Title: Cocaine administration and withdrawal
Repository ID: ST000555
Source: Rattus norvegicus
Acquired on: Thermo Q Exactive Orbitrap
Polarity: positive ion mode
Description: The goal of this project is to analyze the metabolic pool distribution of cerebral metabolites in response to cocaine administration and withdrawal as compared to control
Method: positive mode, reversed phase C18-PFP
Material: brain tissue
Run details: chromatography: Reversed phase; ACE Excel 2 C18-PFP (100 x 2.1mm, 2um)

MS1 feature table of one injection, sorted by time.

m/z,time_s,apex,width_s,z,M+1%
663.1,175,3.3e4,3,-,-
670.9,175,2.8e4,3,-,-
494.0,175,2.7e4,3,-,-
881.3,175,2.7e4,3,-,-
822.4,175,2.6e4,5,-,-
841.7,175,2.4e4,3,-,-
373.1,175,1.1e5,3,-,-
755.8,175,5.4e4,4,-,-
617.1,175,5.0e4,4,1,50
546.0,175,4.9e4,4,-,-
737.7,175,3.3e4,3,-,-
662.1,175,3.1e4,2,-,-
831.6,175,2.9e4,4,-,-
687.5,175,2.7e4,6,-,-
821.8,175,2.7e4,9,-,-
769.0,175,2.7e4,2,-,-
566.9,176,8.0e4,3,-,-
374.3,176,5.5e4,3,-,-
748.0,176,4.3e4,5,-,-
371.1,176,4.0e4,4,-,-
461.7,176,3.4e4,4,-,-
584.1,176,3.3e4,1,-,-
716.1,176,3.0e4,2,-,-
892.1,176,2.6e4,3,-,-
651.6,176,2.5e4,10,-,-
817.8,176,1.2e5,3,-,-
600.2,176,5.7e4,2,-,-
799.7,176,4.7e4,2,-,-
530.4,176,3.4e4,2,-,-
704.8,176,3.1e4,5,-,-
301.2,176,2.9e4,2,-,-
412.8,176,2.8e4,2,-,-
713.7,176,2.4e4,4,-,-
513.8,176,9.5e4,3,1,21
95.2,176,7.8e4,4,-,-
277.1,176,5.7e4,2,-,-
275.1,176,5.4e4,2,-,-
300.3,176,5.2e4,3,-,-
411.7,176,5.1e4,2,-,-
276.1,176,4.0e4,3,-,-
748.3,176,3.8e4,3,-,-
658.0,176,3.7e4,2,-,-
979.1,176,3.0e4,2,-,-
461.3,176,3.0e4,4,-,-
82.9,176,3.0e4,9,-,-
660.4,176,2.8e4,1,1,67
969.7,177,6.4e4,2,-,-
856.2,177,4.9e4,3,-,-
750.2,177,4.5e4,2,-,-
413.8,177,4.5e4,2,-,-
614.3,177,3.6e4,6,-,-
705.7,177,3.4e4,2,-,-
845.6,177,3.0e4,4,-,-
738.6,177,2.7e4,8,-,-
968.8,177,2.4e4,3,-,-
213.0,177,7.3e4,2,-,-
588.3,177,7.3e4,3,-,-
214.0,177,6.2e4,2,-,-
585.4,177,6.1e4,3,-,-
863.4,177,5.8e4,2,-,-
784.2,177,5.0e4,2,-,-
689.7,177,4.9e4,2,1,42
236.1,177,4.7e4,2,-,-
917.8,177,4.0e4,2,1,61
775.8,177,3.9e4,3,-,-
862.3,177,3.8e4,2,-,-
615.7,177,3.8e4,4,-,-
506.3,177,3.8e4,3,1,43
519.8,177,3.5e4,2,-,-
745.8,177,3.0e4,5,-,-
538.5,177,3.0e4,2,-,-
739.8,177,2.8e4,2,1,70
648.4,177,2.8e4,4,-,-
766.4,177,2.6e4,3,-,-
882.5,177,2.5e4,4,-,-
679.7,177,2.5e4,3,-,-
913.9,177,2.5e4,2,1,63
612.9,178,6.3e4,5,-,-
746.4,178,6.2e4,2,-,-
415.3,178,5.1e4,1,-,-
219.2,178,3.9e4,3,-,-
819.5,178,3.9e4,4,-,-
615.3,178,3.6e4,4,-,-
640.6,178,3.5e4,3,-,-
734.7,178,3.3e4,7,-,-
884.9,178,3.3e4,3,-,-
697.0,178,3.1e4,4,-,-
852.4,178,3.1e4,2,-,-
893.1,178,3.0e4,3,1,40
783.2,178,2.9e4,3,-,-
113.2,178,2.8e4,14,-,-
653.5,178,2.8e4,4,-,-
747.1,178,2.6e4,4,-,-
712.3,178,2.6e4,5,-,-
142.2,178,1.0e5,2,-,-
210.0,178,6.5e4,15,-,-
613.6,178,5.5e4,2,-,-
798.1,178,4.9e4,2,-,-
806.7,178,3.3e4,4,-,-
605.4,178,3.3e4,2,-,-
